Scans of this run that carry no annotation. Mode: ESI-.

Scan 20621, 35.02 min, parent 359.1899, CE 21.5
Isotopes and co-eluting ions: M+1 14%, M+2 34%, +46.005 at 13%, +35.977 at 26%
strong (>30%): 70.9844 112.9841 233.1664 295.1814
medium (5-30%): 268.7879 310.0023

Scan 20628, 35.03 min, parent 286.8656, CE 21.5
strong (>30%): 254.8754
medium (5-30%): 112.9842 160.8878

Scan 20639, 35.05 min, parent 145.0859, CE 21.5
strong (>30%): 100.9322 115.9194
medium (5-30%): 69.9025 69.9068 83.0487 99.0801 99.9242 101.0594 101.9323 116.9194 145.0859
weak (<5%): 116.9270

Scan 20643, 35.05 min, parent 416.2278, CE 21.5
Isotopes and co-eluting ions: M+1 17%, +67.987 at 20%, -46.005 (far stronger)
strong (>30%): 186.1550 212.9094 213.9120 219.8008

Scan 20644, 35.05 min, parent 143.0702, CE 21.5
strong (>30%): 56.9351 61.9867 98.9374 99.0436 113.9248 143.0708

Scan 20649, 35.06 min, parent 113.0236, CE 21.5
strong (>30%): 68.9943

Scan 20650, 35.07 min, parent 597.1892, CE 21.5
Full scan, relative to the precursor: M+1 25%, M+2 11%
strong (>30%): 115.9194 158.9745
medium (5-30%): 100.9321 112.9844

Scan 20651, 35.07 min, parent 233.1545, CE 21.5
strong (>30%): 233.1525
medium (5-30%): 112.9842 138.9988 157.8844 158.8921 159.8927 188.9415 200.9393 201.9402
weak (<5%): 68.9942 83.0488 100.9244 116.9196 144.9509 158.9309 174.8872 176.9422 200.8658 201.8644 215.1542

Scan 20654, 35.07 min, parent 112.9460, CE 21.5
strong (>30%): 68.9942

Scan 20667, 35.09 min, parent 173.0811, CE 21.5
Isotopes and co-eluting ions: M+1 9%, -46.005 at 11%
strong (>30%): 111.0802 173.0810
medium (5-30%): 59.0122 78.9531 112.9839 129.0904
weak (<5%): 76.9573 99.0069 112.0834 127.1114 155.8858 156.8939

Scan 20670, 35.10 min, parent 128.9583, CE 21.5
strong (>30%): 85.0278
medium (5-30%): 76.0880

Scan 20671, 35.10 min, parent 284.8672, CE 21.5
strong (>30%): 252.8771
medium (5-30%): 112.9847 158.8898

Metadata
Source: Solanum lycopersicum
Acquired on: Thermo Q Exactive Plus Orbitrap
Study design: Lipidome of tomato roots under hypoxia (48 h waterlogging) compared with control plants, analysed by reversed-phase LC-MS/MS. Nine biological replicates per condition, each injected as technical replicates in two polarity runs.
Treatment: hypoxia (48 h waterlogging)
Extract: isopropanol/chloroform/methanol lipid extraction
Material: roots
Strain: Moneymaker
Method: C30 reversed phase, negative mode
Data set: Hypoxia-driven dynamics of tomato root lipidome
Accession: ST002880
